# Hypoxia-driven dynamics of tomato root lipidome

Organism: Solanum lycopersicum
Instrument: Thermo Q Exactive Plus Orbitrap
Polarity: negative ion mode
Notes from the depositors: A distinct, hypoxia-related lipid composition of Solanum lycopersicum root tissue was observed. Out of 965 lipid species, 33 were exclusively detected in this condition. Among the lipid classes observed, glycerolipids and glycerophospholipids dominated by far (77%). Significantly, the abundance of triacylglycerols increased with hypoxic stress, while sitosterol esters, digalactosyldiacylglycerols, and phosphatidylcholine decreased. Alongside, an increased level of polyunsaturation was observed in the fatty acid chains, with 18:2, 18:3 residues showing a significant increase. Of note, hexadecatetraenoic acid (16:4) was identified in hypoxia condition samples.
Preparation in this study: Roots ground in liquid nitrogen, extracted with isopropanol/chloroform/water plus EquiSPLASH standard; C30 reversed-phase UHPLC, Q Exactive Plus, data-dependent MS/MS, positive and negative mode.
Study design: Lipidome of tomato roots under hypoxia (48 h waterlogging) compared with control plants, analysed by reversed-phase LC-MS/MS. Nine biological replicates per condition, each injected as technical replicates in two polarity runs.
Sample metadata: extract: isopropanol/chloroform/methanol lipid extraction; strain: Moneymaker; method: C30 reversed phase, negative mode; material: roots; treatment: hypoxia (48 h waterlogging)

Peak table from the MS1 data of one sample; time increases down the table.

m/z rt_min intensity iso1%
171.0653 1.00 4.6e5 -
175.0967 1.00 4.5e5 -
493.2294 1.00 4.4e5 -
199.0969 1.00 4.3e5 -
323.0987 1.00 4.2e5 -
159.0652 1.00 4.2e5 -
265.1195 1.00 4.0e5 -
179.0341 1.00 3.9e5 -
341.1971 1.00 3.7e5 -
214.1444 1.00 3.7e5 -
243.1236 1.00 3.4e5 -
217.1077 1.00 3.3e5 -
479.2134 1.00 3.2e5 -
285.1344 1.00 3.1e5 -
419.1562 1.00 3.1e5 -
257.1031 1.00 3.1e5 -
475.1267 1.00 2.5e5 -
149.0233 1.00 2.5e5 -
253.1082 1.00 2.5e5 -
551.2343 1.00 2.4e5 32
257.0818 1.00 2.4e5 -
313.1280 1.00 2.4e5 -
289.1447 1.00 2.4e5 -
154.0135 1.00 2.4e5 -
279.1349 1.00 2.4e5 -
225.1129 1.00 2.3e5 -
177.0548 1.00 2.2e5 -
521.1245 1.00 2.2e5 -
167.0340 1.00 2.0e5 -
239.0924 1.00 2.0e5 -
203.0919 1.00 1.9e5 -
421.1728 1.00 1.9e5 -
213.0763 1.00 1.9e5 -
487.2185 1.00 1.9e5 -
163.0391 1.00 1.9e5 -
165.0547 1.00 1.9e5 -
229.1078 1.00 1.8e5 -
415.1974 1.00 1.8e5 -
404.1433 1.00 1.8e5 -
549.2005 1.00 1.8e5 -
497.2245 1.00 1.7e5 -
215.0921 1.00 1.7e5 -
117.0179 1.00 1.6e5 -
273.1344 1.00 1.6e5 -
177.0185 1.00 1.6e5 -
283.1183 1.00 1.6e5 -
143.0702 1.00 1.6e5 -
356.1067 1.00 1.5e5 -
193.0498 1.00 1.5e5 -
200.1286 1.00 1.5e5 -
161.0809 1.00 1.5e5 -
461.1660 1.00 1.4e5 -
431.2291 1.00 1.4e5 -
253.0716 1.00 1.3e5 -
241.1078 1.00 1.3e5 -
357.1922 1.00 1.2e5 -
271.0607 1.00 1.2e5 -
247.1186 1.00 1.2e5 -
309.1459 1.00 1.2e5 -
295.0672 1.00 1.2e5 -
455.1922 1.00 1.2e5 -
155.0703 1.00 1.2e5 -
235.0608 1.00 1.1e5 -
565.1924 1.00 1.1e5 -
391.1614 1.00 1.1e5 -
473.2025 1.00 1.0e5 -
222.0768 1.00 1.0e5 -
214.1081 1.00 1.0e5 -
204.0660 1.00 1.0e5 -
183.0654 1.00 1.0e5 -
289.1659 1.00 9.3e4 -
115.0387 1.00 9.1e4 -
555.1867 1.00 9.0e4 -
297.1344 1.00 9.0e4 -
318.0620 1.00 8.4e4 -
435.1872 1.00 8.4e4 -
271.1188 1.00 8.3e4 -
236.0925 1.00 8.3e4 -
169.0496 1.00 8.2e4 -
223.0972 1.00 7.9e4 -
245.1030 1.00 7.8e4 -
267.1240 1.00 7.5e4 -
385.1503 1.00 7.4e4 -
475.2180 1.00 7.3e4 -
381.1405 1.00 7.2e4 -
233.1026 1.00 6.4e4 -
235.1701 1.02 4.8e5 -
307.1552 1.02 4.7e5 22
189.1125 1.02 4.5e5 -
287.1502 1.02 4.2e5 -
159.0288 1.02 3.6e5 -
213.1127 1.02 3.6e5 -
297.1707 1.02 3.5e5 -
117.0543 1.02 2.8e5 -
118.0285 1.02 2.7e5 -
157.0860 1.02 2.5e5 -
255.0663 1.02 2.3e5 -
245.1394 1.02 2.1e5 -
257.1395 1.02 2.0e5 -
393.1770 1.02 1.9e5 -
343.2127 1.02 1.9e5 -
271.1553 1.02 1.9e5 -
209.0816 1.02 1.8e5 -
238.0718 1.02 1.7e5 -
267.0876 1.02 1.7e5 -
231.1235 1.02 1.7e5 -
261.0980 1.02 1.6e5 -
327.1814 1.02 1.3e5 -
353.1608 1.02 1.2e5 -
122.0234 1.02 1.2e5 -
324.2182 1.02 1.2e5 -
285.0769 1.02 1.1e5 -
569.2440 1.02 1.1e5 -
281.0646 1.02 9.6e4 -
277.1447 1.02 9.0e4 -
259.1551 1.02 8.9e4 -
259.1187 1.02 8.7e4 -
125.0959 1.02 8.5e4 -
583.2603 1.02 8.5e4 -
343.1397 1.02 8.2e4 -
363.1665 1.02 8.2e4 -
289.1296 1.02 8.0e4 -
179.0705 1.02 7.9e4 -
195.0656 1.02 7.8e4 -
301.1295 1.02 7.0e4 -
105.0179 1.05 4.8e5 -
229.1442 1.05 3.8e5 -
269.1396 1.05 3.6e5 -
181.0862 1.05 3.3e5 -
207.0657 1.05 3.2e5 -
295.1550 1.05 2.9e5 -
225.0553 1.05 2.2e5 -
183.1019 1.05 2.1e5 -
135.0286 1.05 2.1e5 -
197.0813 1.05 2.0e5 -
231.1599 1.05 1.9e5 -
303.1450 1.05 1.8e5 -
135.0439 1.05 1.6e5 -
253.0507 1.05 1.2e5 -
273.1710 1.05 1.2e5 -
346.0757 1.05 1.0e5 -
337.1659 1.05 8.5e4 -
168.0293 1.05 7.7e4 -
227.1285 1.07 4.0e5 12
152.0342 1.07 2.4e5 -
199.1334 1.07 1.9e5 -
217.1441 1.07 1.5e5 -
185.1175 1.07 1.5e5 -
331.1222 1.07 1.4e5 -
285.1708 1.07 1.3e5 -
271.0282 1.07 1.3e5 -
166.0500 1.07 1.2e5 -
248.1655 1.07 8.2e4 -
241.1444 1.10 3.6e5 15
421.2082 1.10 2.7e5 -
299.1501 1.10 2.6e5 22
199.0758 1.10 1.7e5 -
366.0987 1.10 1.5e5 -
271.0977 1.10 1.3e5 -
438.0987 1.13 3.8e5 33
243.1600 1.13 3.2e5 -
283.1551 1.13 2.9e5 -
345.1556 1.13 2.0e5 -
307.0799 1.13 1.7e5 -
381.1532 1.13 1.7e5 -
314.1611 1.13 1.4e5 -
211.1335 1.13 1.1e5 -
209.1541 1.13 1.1e5 -
152.0706 1.13 1.1e5 -
423.1639 1.13 1.1e5 -
392.0935 1.13 1.0e5 -
329.1971 1.13 1.0e5 -
213.1491 1.13 1.0e5 -
298.1661 1.13 9.8e4 -
283.1914 1.13 8.3e4 -
340.2127 1.13 7.4e4 -
225.1492 1.13 7.3e4 -
367.0852 1.13 6.8e4 -
380.2807 1.13 6.3e4 -
901.4474 1.16 3.9e5 -
256.1918 1.16 3.5e5 22
387.2866 1.16 3.3e5 -
201.1489 1.16 2.9e5 -
399.2023 1.16 2.8e5 -
223.1698 1.16 2.3e5 -
325.1659 1.16 2.3e5 -
207.1385 1.16 2.1e5 -
257.1757 1.16 2.0e5 -
319.1762 1.16 2.0e5 -
101.0593 1.16 1.8e5 -
279.1601 1.16 1.5e5 -
313.2387 1.16 1.5e5 -
281.1757 1.16 1.4e5 -
435.2234 1.16 1.4e5 -
307.1916 1.16 1.3e5 -
355.1764 1.16 1.2e5 -
112.9808 1.16 1.2e5 -
318.1919 1.16 1.1e5 -
532.2680 1.16 1.1e5 -
285.2071 1.16 1.0e5 -
